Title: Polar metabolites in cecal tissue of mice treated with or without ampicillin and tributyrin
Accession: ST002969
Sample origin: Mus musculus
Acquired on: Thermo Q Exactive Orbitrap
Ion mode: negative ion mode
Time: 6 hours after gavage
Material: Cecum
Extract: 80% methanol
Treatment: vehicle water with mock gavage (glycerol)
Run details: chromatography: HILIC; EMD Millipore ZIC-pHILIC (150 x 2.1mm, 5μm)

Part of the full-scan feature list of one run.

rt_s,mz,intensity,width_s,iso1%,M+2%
140,441.337,9.4e4,18,-,-
141,193.090,2.8e5,11,-,-
141,241.181,1.8e5,12,-,-
141,274.112,1.5e5,9,-,-
141,257.176,1.3e5,11,-,-
141,377.070,8.9e4,11,-,-
141,59.985,8.0e4,27,-,-
141,277.181,7.5e4,9,-,-
141,99.045,6.5e4,20,-,-
142,511.305,4.5e5,14,37,-
142,799.533,2.6e5,13,-,-
142,790.597,2.6e5,25,-,-
142,787.569,2.0e5,18,-,-
142,533.289,1.7e5,7,-,-
142,484.315,1.4e5,12,-,-
142,726.511,1.3e5,13,-,-
142,509.348,1.1e5,13,-,-
142,523.327,9.4e4,11,-,-
143,239.165,1.5e5,11,20,-
143,211.046,1.1e5,9,-,-
143,197.155,9.1e4,11,-,-
143,226.181,5.2e4,11,-,-
143,241.039,4.2e4,9,-,-
143,695.465,1.8e5,27,56,-
143,823.579,1.1e5,22,-,-
143,875.564,9.9e4,7,-,-
143,529.257,9.6e4,9,-,-
143,669.453,9.3e4,13,-,-
143,730.538,9.1e4,18,-,-
143,447.260,7.8e4,18,-,-
143,539.304,7.5e4,14,-,-
145,279.196,2.1e5,14,21,-
145,72.989,1.8e5,7,-,-
145,100.004,4.3e4,31,-,-
145,456.356,2.4e5,18,-,-
145,760.552,1.4e5,16,-,-
145,864.575,1.3e5,22,-,-
145,854.501,1.3e5,11,-,-
145,463.328,9.6e4,14,-,-
145,509.385,6.5e4,16,-,-
147,297.113,3.6e5,16,25,-
147,185.155,3.1e5,13,13,-
147,195.139,2.3e5,9,15,-
147,244.138,1.3e5,9,21,-
147,61.008,1.1e5,9,-,-
147,249.149,8.7e4,11,-,-
147,215.165,8.3e4,11,-,-
147,112.023,5.7e4,47,-,-
147,233.097,4.3e4,7,-,-
147,155.071,4.2e4,20,-,-
147,871.534,3.7e5,14,63,-
147,455.175,2.0e5,13,-,-
147,791.563,1.6e5,23,-,-
147,759.574,1.0e5,16,-,-
147,841.614,5.6e4,7,-,-
147,731.484,5.4e4,7,-,-
148,309.207,1.7e5,25,-,-
148,237.150,7.1e4,22,-,-
148,207.051,4.5e4,31,-,-
148,60.979,4.3e4,9,-,-
149,847.534,1.8e5,16,-,-
149,849.605,1.4e5,29,-,-
149,869.518,1.2e5,14,53,-
149,674.484,1.0e5,25,-,-
149,495.279,1.0e5,16,-,-
149,553.320,7.4e4,18,-,-
149,729.528,5.0e4,11,-,-
149,527.359,4.7e4,7,-,-
150,256.101,3.8e5,9,14,-
150,145.052,2.9e5,20,-,-
150,91.030,2.7e5,11,-,-
150,133.052,1.4e5,34,-,-
150,213.150,1.3e5,16,-,-
150,121.052,1.3e5,36,-,-
150,260.096,1.2e5,11,-,-
150,108.057,1.2e5,31,-,-
150,151.040,1.0e5,7,-,-
150,69.009,1.0e5,29,-,-
150,131.036,9.8e4,34,-,-
150,122.036,9.0e4,14,-,-
150,66.010,8.7e4,27,-,-
150,96.057,8.5e4,29,-,-
150,193.123,8.4e4,9,-,-
150,93.010,6.8e4,29,-,-
150,198.078,5.7e4,11,-,-
150,149.047,5.1e4,16,-,-
150,94.005,4.8e4,23,-,-
150,144.057,4.8e4,29,-,-
150,150.031,4.8e4,14,-,-
150,104.026,4.7e4,22,-,-
150,135.068,4.7e4,16,-,-
150,227.165,4.3e4,13,-,-
151,831.504,4.8e5,18,83,-
151,790.557,4.7e5,23,-,-
151,457.333,3.2e5,18,-,-
151,845.517,7.7e4,16,-,-
151,518.321,7.0e4,11,-,-
151,703.456,6.4e4,14,-,-
152,136.052,1.2e5,20,-,-
152,61.008,1.0e5,5,-,-
152,150.067,9.6e4,16,-,-
152,157.052,9.2e4,41,-,-
152,319.191,7.1e4,16,-,-
152,134.072,7.0e4,27,-,-
152,288.127,6.9e4,9,-,-
152,107.038,6.6e4,22,-,-
152,84.029,6.2e4,29,-,-
152,90.010,5.2e4,29,-,-
152,314.119,4.8e4,18,-,-
152,162.067,4.7e4,23,-,-
152,67.030,4.7e4,27,-,-
152,807.503,3.9e5,18,-,-
152,806.500,2.8e5,18,-,-
152,699.494,2.6e5,23,-,-
152,502.308,6.7e4,14,-,-
152,727.460,6.4e4,14,-,-
152,519.279,6.1e4,13,-,-
152,645.450,6.1e4,9,-,-
152,519.369,6.0e4,20,-,-
152,479.160,6.0e4,16,-,-
152,524.305,4.8e4,18,-,-
152,720.446,4.5e4,14,-,-
154,313.238,3.2e5,25,22,-
154,253.145,2.0e5,20,-,-
154,112.986,1.5e5,23,-,-
154,249.032,6.7e4,9,-,-
154,387.025,6.1e4,13,-,-
154,236.079,4.9e4,9,-,-
154,201.150,4.4e4,11,-,-
154,784.514,3.9e5,18,50,-
154,760.515,3.6e5,22,-,-
154,694.431,2.0e5,22,-,-
154,782.499,1.8e5,20,49,-
154,515.304,1.6e5,22,-,-
154,451.285,1.6e5,14,-,-
154,467.280,1.5e5,18,-,-
154,758.500,1.5e5,20,47,-
154,449.276,1.1e5,13,-,-
154,850.524,9.9e4,16,65,-
154,710.425,8.6e4,16,-,-
154,478.299,8.5e4,11,-,-
154,439.285,8.1e4,13,-,-
154,543.263,7.5e4,20,-,-
154,722.461,5.7e4,7,-,-
154,611.377,5.0e4,9,-,-
154,634.373,4.8e4,7,-,-
156,215.129,1.6e5,11,-,-
156,169.123,1.4e5,11,-,-
156,298.148,4.4e4,9,-,-
156,501.305,2.1e5,18,-,-
156,857.674,7.6e4,16,52,-
156,676.456,7.0e4,9,-,-
156,871.655,5.6e4,13,-,-
156,849.512,5.2e4,11,-,-
158,648.425,1.9e5,16,50,-
158,855.657,1.4e5,20,55,-
158,761.516,1.3e5,22,-,-
158,794.558,1.2e5,14,52,-
158,569.316,9.5e4,13,-,-
158,726.457,9.0e4,13,-,-
158,697.292,7.5e4,13,-,-
158,801.613,6.5e4,16,-,-
158,674.440,4.4e4,11,-,-
159,187.007,2.5e5,13,-,-
159,187.134,2.4e5,9,-,-
159,199.043,2.1e5,9,-,-
159,241.087,2.1e5,14,15,-
159,202.054,1.7e5,7,-,-
159,243.196,1.2e5,13,-,-
159,61.008,1.0e5,11,-,-
159,152.035,7.4e4,11,-,-
159,167.108,5.5e4,14,-,-
160,775.597,3.5e5,23,-,-
160,773.582,3.3e5,18,39,-
160,481.353,1.5e5,23,-,-
160,530.287,8.5e4,9,-,-
160,477.359,8.1e4,16,-,-
160,517.299,8.1e4,16,-,-
160,614.455,8.0e4,11,-,-
160,682.394,5.1e4,9,-,-
160,452.278,5.0e4,9,-,-
161,221.082,4.0e5,9,12,-
161,305.176,1.5e5,11,20,-
161,135.045,1.0e5,11,-,-
161,153.019,6.2e4,13,-,-
161,321.044,6.0e4,9,-,-
161,134.895,5.3e4,20,-,-
161,242.085,5.0e4,7,-,-
161,307.191,4.3e4,20,-,-
161,687.544,2.4e5,14,-,-
161,545.316,2.0e5,13,-,-
161,642.487,1.8e5,16,-,-
161,507.370,1.2e5,29,-,-
161,695.434,7.6e4,20,-,-
161,680.414,6.3e4,13,-,-
161,460.351,5.9e4,14,-,-
161,634.409,5.7e4,9,-,-
161,836.582,5.2e4,13,-,-
163,143.071,3.8e5,9,-,-
163,155.108,2.9e5,9,-,-
